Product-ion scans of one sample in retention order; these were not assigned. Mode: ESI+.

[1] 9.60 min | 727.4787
[59.054, 4]
[87.046, 6]
[108.089, 7]
[117.092, 8]
[137.105, 4]
[417.248, 8]
[704.472, 4]
[704.970, 9]
[725.503, 37]
[725.838, 25]
[727.478, 100]

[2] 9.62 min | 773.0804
[99.083, 24]
[115.077, 62]
[117.093, 72]
[157.105, 37]
[157.123, 37]
[175.135, 61]
[186.126, 34]
[233.179, 30]
[313.202, 23]
[331.213, 26]
[387.238, 18]
[389.255, 85]
[445.287, 31]
[447.299, 100]
[448.300, 25]
[503.327, 38]
[505.341, 86]
[506.345, 27]
[561.370, 20]
[563.381, 86]
[564.384, 23]
[619.407, 20]
[621.425, 63]
[622.428, 25]
[679.468, 70]
[680.475, 23]
[737.513, 53]
[771.525, 43]

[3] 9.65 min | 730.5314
[87.049, 7]
[108.088, 9]
[115.075, 6]
[117.092, 10]
[137.109, 7]
[157.106, 5]
[175.136, 14]
[184.076, 6]
[233.180, 6]
[337.096, 6]
[371.242, 5]
[679.460, 7]
[704.978, 5]
[705.470, 5]
[727.480, 100]
[727.976, 92]
[728.485, 45]
[728.973, 16]

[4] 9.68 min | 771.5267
[81.032, 3]
[99.083, 5]
[115.077, 11]
[117.093, 17]
[157.120, 6]
[175.135, 15]
[185.118, 4]
[197.119, 4]
[233.176, 4]
[291.221, 3]
[371.242, 4]
[387.238, 4]
[389.256, 12]
[445.281, 10]
[446.282, 4]
[447.299, 17]
[448.307, 5]
[503.328, 5]
[505.339, 13]
[506.342, 4]
[563.384, 13]
[619.404, 4]
[621.424, 9]
[622.421, 5]
[677.450, 4]
[679.472, 10]
[737.509, 8]
[771.524, 100]

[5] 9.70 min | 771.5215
[99.081, 3]
[101.095, 3]
[115.076, 11]
[117.093, 13]
[157.106, 5]
[157.122, 5]
[175.136, 6]
[186.127, 8]
[233.179, 5]
[311.188, 4]
[313.199, 4]
[331.220, 5]
[337.110, 4]
[371.245, 5]
[387.238, 6]
[389.257, 6]
[445.285, 12]
[447.296, 9]
[503.322, 4]
[505.340, 11]
[561.373, 3]
[563.385, 9]
[621.423, 12]
[622.431, 4]
[677.446, 4]
[679.469, 10]
[737.513, 8]
[771.524, 100]

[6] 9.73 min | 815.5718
[99.080, 1]
[117.090, 1]
[175.135, 3]
[186.126, 1]
[215.145, 1]
[313.206, 1]
[337.106, 2]
[338.117, 1]
[447.299, 2]
[448.303, 1]
[505.339, 2]
[563.381, 2]
[621.432, 2]
[679.467, 2]
[737.508, 3]
[815.570, 100]

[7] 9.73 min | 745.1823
[87.043, 5]
[117.095, 7]
[186.128, 5]
[232.117, 5]
[337.111, 5]
[467.312, 5]
[745.188, 100]

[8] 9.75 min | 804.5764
[115.077, 33]
[117.093, 96]
[157.105, 39]
[157.125, 28]
[175.134, 56]
[186.126, 38]
[215.148, 18]
[233.176, 46]
[313.207, 26]
[331.211, 29]
[371.241, 18]
[389.255, 79]
[445.278, 18]
[447.296, 84]
[448.303, 26]
[505.340, 100]
[506.342, 20]
[561.369, 25]
[563.384, 92]
[564.387, 21]
[619.410, 21]
[621.424, 67]
[622.425, 29]
[679.472, 53]
[680.471, 28]
[737.508, 52]
[795.547, 34]
[796.557, 20]

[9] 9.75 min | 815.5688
[115.079, 1]
[117.094, 1]
[157.106, 1]
[175.136, 2]
[186.121, 1]
[215.146, 1]
[233.177, 1]
[244.168, 1]
[331.212, 1]
[337.110, 1]
[389.257, 2]
[447.295, 2]
[505.338, 2]
[506.340, 1]
[563.382, 3]
[564.389, 1]
[621.421, 2]
[622.433, 1]
[679.467, 1]
[680.470, 1]
[737.506, 1]
[795.563, 1]
[815.568, 100]

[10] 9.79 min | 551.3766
[155.056, 5]
[174.074, 11]
[175.071, 6]
[203.094, 7]
[204.093, 10]
[209.033, 10]
[232.116, 10]
[247.051, 6]
[249.062, 8]
[261.138, 5]
[365.136, 6]
[481.232, 5]
[551.375, 100]

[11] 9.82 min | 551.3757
[174.073, 4]
[175.074, 8]
[203.096, 8]
[204.093, 5]
[209.034, 5]
[233.113, 4]
[247.047, 4]
[249.067, 5]
[365.142, 5]
[481.239, 4]
[551.376, 100]

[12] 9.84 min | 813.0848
[99.082, 23]
[117.092, 59]
[157.103, 26]
[157.125, 30]
[175.135, 47]
[215.153, 26]
[233.178, 26]
[337.108, 71]
[338.123, 28]
[387.246, 25]
[389.256, 66]
[447.299, 100]
[448.300, 34]
[503.326, 24]
[505.347, 65]
[563.383, 53]
[621.428, 48]
[622.423, 29]
[679.461, 65]
[680.486, 23]
[737.507, 51]
[795.566, 25]

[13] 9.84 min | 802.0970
[99.083, 16]
[115.077, 23]
[117.092, 53]
[157.106, 25]
[157.123, 29]
[175.135, 55]
[186.124, 18]
[233.176, 28]
[331.211, 17]
[389.256, 53]
[445.283, 18]
[447.299, 64]
[503.325, 22]
[505.340, 61]
[561.363, 23]
[563.380, 47]
[564.387, 16]
[619.414, 18]
[621.424, 39]
[679.468, 41]
[680.472, 20]
[737.511, 37]
[738.514, 16]
[744.843, 21]
[745.183, 39]
[745.524, 23]
[795.557, 29]
[800.543, 100]

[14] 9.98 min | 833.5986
[115.076, 56]
[117.093, 66]
[157.106, 39]
[157.123, 40]
[175.134, 74]
[186.125, 50]
[215.150, 24]
[233.178, 54]
[313.199, 28]
[331.209, 25]
[371.244, 19]
[389.254, 83]
[390.259, 16]
[445.284, 25]
[447.298, 100]
[503.323, 24]
[505.342, 89]
[506.347, 21]
[563.384, 65]
[619.404, 16]
[621.423, 67]
[622.429, 22]
[679.465, 70]
[680.476, 26]
[737.509, 54]
[738.513, 22]
[795.554, 47]
[796.546, 18]

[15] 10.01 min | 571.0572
[155.081, 3]
[174.073, 3]
[175.072, 3]
[203.092, 2]
[204.092, 2]
[233.112, 2]
[249.062, 3]
[251.063, 2]
[261.109, 2]
[307.085, 2]
[309.103, 2]
[337.117, 2]
[389.256, 2]
[447.293, 2]
[563.378, 3]
[571.056, 100]

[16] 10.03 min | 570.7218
[174.072, 7]
[175.069, 4]
[203.094, 6]
[209.036, 2]
[211.028, 2]
[247.048, 2]
[249.066, 5]
[261.133, 3]
[307.097, 2]
[365.148, 2]
[389.255, 4]
[447.297, 2]
[505.341, 2]
[539.283, 2]
[569.043, 2]
[570.722, 100]

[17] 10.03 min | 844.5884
[115.078, 1]
[117.093, 2]
[157.121, 1]
[175.132, 1]
[177.115, 1]
[186.125, 1]
[233.180, 1]
[371.251, 1]
[389.252, 2]
[447.299, 1]
[505.335, 1]
[506.336, 1]
[563.383, 2]
[564.392, 1]
[621.424, 2]
[679.463, 2]
[680.465, 1]
[737.505, 1]
[795.551, 1]
[844.588, 100]

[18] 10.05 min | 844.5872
[117.090, 2]
[157.127, 1]
[159.139, 1]
[175.133, 1]
[186.125, 1]
[233.180, 2]
[337.108, 2]
[389.249, 1]
[447.292, 2]
[505.339, 2]
[563.381, 1]
[621.428, 2]
[679.453, 2]
[737.514, 2]
[795.552, 1]
[844.588, 100]

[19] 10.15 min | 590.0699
[154.061, 2]
[174.073, 4]
[232.117, 2]
[251.061, 2]
[290.158, 2]
[307.101, 1]
[310.311, 2]
[447.296, 2]
[539.284, 2]
[590.070, 100]

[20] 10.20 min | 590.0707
[87.041, 1]
[91.058, 1]
[174.074, 2]
[175.069, 1]
[203.094, 3]
[204.094, 2]
[211.030, 1]
[232.115, 4]
[233.114, 1]
[247.050, 1]
[249.066, 1]
[262.132, 1]
[290.156, 1]
[365.148, 2]
[371.247, 1]
[389.255, 3]
[423.198, 1]
[438.289, 1]
[447.294, 1]
[467.315, 1]
[467.812, 1]
[496.338, 1]
[505.333, 2]
[563.384, 3]
[587.552, 1]
[590.071, 100]

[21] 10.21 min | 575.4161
[79.066, 18]
[87.046, 60]
[99.083, 37]
[108.087, 100]
[115.075, 31]
[117.092, 73]
[137.106, 32]
[157.123, 37]
[166.130, 19]
[175.134, 66]
[195.148, 13]
[233.177, 38]
[255.163, 18]
[313.200, 21]
[331.211, 27]
[371.245, 21]
[387.240, 14]
[389.253, 48]
[390.258, 16]
[429.282, 17]
[445.276, 16]
[447.297, 85]
[448.301, 24]
[505.337, 52]
[545.369, 13]
[563.381, 51]
[573.400, 16]
[575.419, 89]

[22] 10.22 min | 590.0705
[87.044, 1]
[154.056, 1]
[155.081, 2]
[174.073, 2]
[175.072, 1]
[175.136, 1]
[183.079, 1]
[203.096, 3]
[204.090, 1]
[209.033, 1]
[232.114, 2]
[233.117, 1]
[249.062, 2]
[261.137, 2]
[291.157, 1]
[305.088, 1]
[365.146, 2]
[380.249, 1]
[389.250, 1]
[447.297, 2]
[496.328, 1]
[505.333, 1]
[590.069, 100]

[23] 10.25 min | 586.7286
[99.081, 27]
[117.092, 36]
[155.079, 37]
[174.074, 83]
[175.133, 27]
[203.095, 87]
[233.175, 35]
[249.066, 30]
[261.137, 33]
[313.205, 47]
[331.216, 28]
[351.726, 25]
[365.144, 25]
[380.247, 53]
[380.749, 37]
[389.257, 66]
[390.260, 32]
[409.267, 38]
[409.773, 46]
[447.301, 100]
[448.298, 32]
[467.816, 34]
[496.327, 45]
[497.339, 30]
[505.338, 27]
[539.276, 25]
[558.028, 82]
[563.379, 28]

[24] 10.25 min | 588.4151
[99.081, 21]
[117.093, 38]
[155.079, 26]
[174.073, 100]
[175.071, 18]
[176.071, 16]
[203.099, 67]
[204.089, 19]
[207.015, 16]
[232.115, 46]
[233.114, 23]
[290.158, 17]
[307.110, 20]
[371.246, 21]
[380.257, 16]
[389.259, 25]
[447.297, 31]
[505.330, 16]
[541.272, 18]
[558.019, 56]
[586.059, 17]

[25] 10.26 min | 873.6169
[157.119, 4]
[175.136, 7]
[873.607, 100]

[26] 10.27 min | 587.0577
[117.093, 88]
[174.075, 53]
[175.070, 40]
[203.096, 100]
[261.139, 84]
[313.206, 31]
[337.100, 31]
[365.146, 35]
[389.250, 34]
[409.775, 52]
[438.293, 51]
[447.297, 68]
[558.028, 84]
[563.377, 49]

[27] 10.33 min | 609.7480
[117.092, 3]
[174.073, 3]
[175.070, 3]
[175.133, 2]
[203.093, 3]
[249.060, 2]
[261.135, 3]
[447.296, 2]
[609.753, 100]

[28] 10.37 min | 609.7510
[117.093, 1]
[174.075, 2]
[175.069, 2]
[186.124, 1]
[232.117, 1]
[233.177, 1]
[249.063, 2]
[313.207, 1]
[331.209, 1]
[387.234, 1]
[389.255, 2]
[409.272, 3]
[438.289, 1]
[447.300, 1]
[467.306, 1]
[505.343, 2]
[506.354, 1]
[563.384, 2]
[608.077, 2]
[609.751, 100]

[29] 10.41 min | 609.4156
[81.033, 1]
[87.046, 1]
[115.075, 1]
[117.093, 2]
[154.060, 1]
[155.081, 1]
[174.073, 2]
[175.133, 1]
[203.093, 2]
[204.091, 1]
[205.089, 1]
[209.032, 1]
[232.117, 2]
[249.064, 1]
[261.131, 1]
[331.212, 1]
[380.254, 1]
[389.254, 2]
[409.270, 1]
[437.293, 1]
[438.294, 1]
[447.304, 2]
[505.335, 3]
[539.282, 1]
[563.381, 1]
[597.316, 1]
[609.417, 100]

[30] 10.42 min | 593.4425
[59.053, 17]
[87.045, 41]
[99.082, 37]
[108.088, 100]
[115.077, 55]
[117.093, 98]
[137.107, 40]
[157.122, 71]
[166.130, 37]
[175.133, 79]
[176.137, 15]
[186.124, 22]
[195.151, 24]
[233.179, 40]
[291.219, 18]
[313.200, 14]
[331.210, 31]
[389.255, 68]
[390.256, 17]
[429.282, 19]
[445.282, 14]
[447.298, 71]
[448.301, 23]
[503.326, 16]
[505.339, 79]
[506.339, 15]
[561.362, 16]
[563.382, 59]

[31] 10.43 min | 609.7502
[99.081, 1]
[117.092, 2]
[157.127, 1]
[174.073, 2]
[175.072, 1]
[203.095, 2]
[204.092, 1]
[232.117, 1]
[247.049, 1]
[249.063, 1]
[313.202, 1]
[331.215, 1]
[351.222, 1]
[365.147, 1]
[371.241, 1]
[389.255, 2]
[409.273, 2]
[425.189, 1]
[438.296, 2]
[447.298, 2]
[467.310, 1]
[496.840, 1]
[503.323, 1]
[505.337, 2]
[506.343, 1]
[563.374, 2]
[609.750, 100]

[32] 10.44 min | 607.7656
[99.082, 30]
[117.092, 46]
[155.079, 57]
[174.073, 69]
[175.069, 20]
[203.096, 100]
[232.113, 74]
[233.115, 40]
[249.063, 37]
[261.137, 45]
[290.160, 37]
[313.201, 29]
[331.210, 26]
[365.151, 24]
[371.242, 31]
[380.245, 26]
[389.255, 60]
[409.279, 23]
[438.293, 21]
[438.784, 23]
[447.299, 59]
[448.287, 24]
[467.299, 22]
[496.339, 24]
[505.344, 62]
[506.342, 29]
[539.279, 24]
[563.378, 30]

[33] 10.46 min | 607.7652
[115.077, 24]
[117.093, 71]
[155.079, 40]
[174.072, 100]
[175.073, 23]
[175.135, 23]
[183.077, 32]
[203.093, 51]
[204.090, 27]
[232.116, 59]
[249.064, 32]
[261.133, 27]
[365.145, 20]
[380.252, 26]
[389.253, 25]
[409.272, 20]
[409.782, 27]
[423.194, 23]
[438.289, 30]
[438.792, 23]
[447.296, 89]
[467.314, 35]
[496.331, 20]
[505.333, 51]
[525.355, 25]
[539.281, 19]
[563.379, 41]
[605.418, 20]

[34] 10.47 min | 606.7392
[117.092, 25]
[155.080, 34]
[174.072, 55]
[175.070, 45]
[175.136, 23]
[203.092, 56]
[232.114, 62]
[233.116, 47]
[249.063, 37]
[262.139, 30]
[290.160, 27]
[291.162, 23]
[331.211, 32]
[365.146, 36]
[380.258, 23]
[380.750, 27]
[389.252, 30]
[409.265, 45]
[409.767, 35]
[438.285, 31]
[447.294, 100]
[448.298, 28]
[467.312, 58]
[505.336, 27]
[506.347, 29]
[525.362, 31]
[563.379, 36]
[597.324, 28]

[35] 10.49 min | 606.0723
[117.092, 52]
[155.080, 31]
[174.071, 52]
[203.095, 51]
[204.094, 28]
[232.115, 100]
[233.174, 36]
[313.196, 36]
[331.211, 33]
[342.718, 29]
[380.249, 59]
[380.750, 56]
[389.259, 59]
[409.270, 29]
[409.770, 48]
[438.292, 39]
[438.798, 38]
[439.295, 29]
[447.297, 49]
[467.310, 40]
[467.812, 46]
[468.318, 38]
[496.830, 38]
[505.337, 53]
[525.354, 30]
[554.382, 31]
[563.374, 50]
[564.390, 30]

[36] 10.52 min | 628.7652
[250.869, 6]
[467.304, 4]
[625.028, 4]
[628.762, 100]

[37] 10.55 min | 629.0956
[115.078, 2]
[117.092, 2]
[175.136, 2]
[286.886, 3]
[380.248, 3]
[389.241, 3]
[409.272, 3]
[447.289, 3]
[467.814, 2]
[505.330, 3]
[621.426, 3]
[629.096, 100]

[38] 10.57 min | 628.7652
[155.080, 1]
[174.072, 2]
[175.070, 1]
[175.133, 2]
[186.127, 1]
[232.118, 1]
[249.064, 1]
[286.886, 2]
[313.193, 1]
[380.247, 1]
[387.265, 1]
[389.258, 3]
[447.299, 4]
[467.315, 1]
[496.324, 2]
[505.338, 4]
[506.336, 1]
[513.259, 2]
[525.861, 1]
[554.880, 1]
[563.389, 2]
[621.416, 2]
[625.036, 1]
[626.044, 1]
[628.763, 100]

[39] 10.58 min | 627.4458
[117.091, 8]
[174.072, 6]
[203.096, 3]
[232.113, 8]
[249.067, 4]
[371.248, 4]
[389.255, 8]
[394.976, 3]
[438.292, 4]
[438.793, 6]
[447.297, 7]
[448.301, 3]
[505.341, 6]
[542.016, 11]
[554.380, 3]
[560.030, 4]
[563.377, 5]
[583.383, 3]
[597.326, 3]
[621.415, 5]
[623.030, 3]
[624.036, 100]
[624.377, 5]
[625.037, 14]

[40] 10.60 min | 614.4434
[79.066, 12]
[87.045, 22]
[99.083, 17]
[108.088, 100]
[115.076, 39]
[117.092, 56]
[137.108, 42]
[157.103, 16]
[157.125, 44]
[166.128, 26]
[175.132, 59]
[186.122, 13]
[195.149, 17]
[215.147, 11]
[233.177, 23]
[291.220, 16]
[313.199, 9]
[331.213, 20]
[389.255, 27]
[429.287, 8]
[445.275, 16]
[447.294, 50]
[448.299, 10]
[487.329, 11]
[503.329, 11]
[505.338, 45]
[561.367, 13]
[563.380, 27]

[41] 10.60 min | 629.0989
[99.081, 1]
[115.077, 2]
[117.092, 2]
[155.079, 1]
[157.121, 1]
[174.074, 2]
[175.131, 1]
[203.096, 1]
[232.116, 1]
[291.159, 1]
[313.202, 1]
[351.230, 1]
[380.244, 1]
[389.252, 2]
[409.267, 1]
[429.290, 1]
[438.285, 1]
[438.789, 1]
[447.305, 1]
[467.313, 2]
[496.332, 1]
[496.830, 1]
[505.339, 3]
[554.373, 1]
[563.382, 1]
[621.427, 1]
[622.421, 1]
[629.098, 100]

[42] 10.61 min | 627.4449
[117.093, 10]
[155.082, 12]
[157.102, 12]
[174.073, 16]
[175.134, 8]
[186.123, 6]
[203.098, 8]
[204.093, 7]
[232.115, 19]
[233.178, 7]
[249.061, 7]
[261.137, 9]
[380.252, 8]
[389.254, 19]
[409.273, 13]
[438.289, 10]
[438.790, 8]
[447.296, 23]
[467.312, 14]
[467.810, 6]
[505.339, 12]
[541.012, 7]
[542.017, 11]
[563.370, 8]
[621.424, 11]
[623.948, 6]
[624.038, 100]
[625.041, 29]

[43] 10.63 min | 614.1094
[79.067, 18]
[87.045, 29]
[99.082, 28]
[108.087, 100]
[115.076, 41]
[117.091, 71]
[137.107, 62]
[157.123, 52]
[166.129, 40]
[175.134, 64]
[186.124, 10]
[195.149, 10]
[215.147, 15]
[224.172, 13]
[233.177, 35]
[291.217, 13]
[313.198, 15]
[331.215, 14]
[371.245, 15]
[389.254, 42]
[447.298, 56]
[448.299, 16]
[487.326, 17]
[503.320, 9]
[505.337, 51]
[506.343, 16]
[563.384, 50]
[564.385, 12]

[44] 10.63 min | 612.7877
[79.064, 11]
[81.033, 14]
[87.046, 35]
[99.082, 33]
[108.087, 86]
[115.076, 35]
[117.092, 100]
[137.107, 41]
[157.124, 51]
[166.128, 26]
[175.133, 53]
[186.123, 12]
[195.150, 15]
[233.176, 39]
[331.214, 13]
[371.241, 14]
[387.239, 11]
[389.253, 50]
[445.280, 13]
[447.296, 68]
[448.300, 14]
[487.327, 16]
[505.336, 53]
[563.381, 44]
[564.394, 15]
[609.417, 16]
[609.753, 24]
[610.088, 21]

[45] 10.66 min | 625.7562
[393.974, 5]
[447.297, 3]
[475.995, 4]
[477.993, 8]
[478.994, 3]
[540.011, 16]
[541.018, 7]
[558.019, 7]
[559.022, 3]
[622.033, 88]
[623.036, 100]
[624.038, 15]

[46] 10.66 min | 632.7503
[286.886, 5]
[628.769, 6]
[629.099, 65]
[629.433, 100]
[629.766, 65]
[630.100, 18]
[630.430, 6]

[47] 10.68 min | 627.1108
[117.092, 8]
[155.082, 8]
[174.073, 9]
[175.136, 6]
[186.124, 7]
[203.094, 17]
[204.091, 5]
[232.113, 8]
[233.115, 7]
[261.137, 7]
[380.253, 8]
[389.255, 15]
[409.273, 8]
[438.290, 17]
[447.296, 9]
[448.296, 5]
[467.308, 7]
[467.821, 8]
[496.328, 7]
[496.840, 6]
[505.337, 10]
[542.016, 10]
[563.377, 15]
[621.426, 14]
[623.040, 12]
[624.037, 100]
[624.387, 6]
[625.041, 11]

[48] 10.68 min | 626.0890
[478.999, 3]
[541.012, 10]
[559.021, 4]
[622.032, 10]
[623.036, 100]
[624.039, 19]

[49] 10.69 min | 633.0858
[117.090, 4]
[175.135, 5]
[209.033, 3]
[268.874, 6]
[286.886, 7]
[505.338, 3]
[564.385, 3]
[621.426, 4]
[629.099, 17]
[629.431, 100]
[629.766, 89]
[630.103, 40]
[630.434, 13]

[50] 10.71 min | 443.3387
[399.241, 5]
[441.329, 8]
[443.336, 100]

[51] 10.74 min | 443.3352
[161.970, 5]
[441.322, 10]
[443.338, 100]

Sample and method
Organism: Homo sapiens
Acquired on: maXis
Preparation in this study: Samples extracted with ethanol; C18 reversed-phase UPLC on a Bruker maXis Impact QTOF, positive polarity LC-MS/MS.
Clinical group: healthy late preterm infant
Material: skin swab
Method: C18 RP-UPLC maXis Impact positive mode
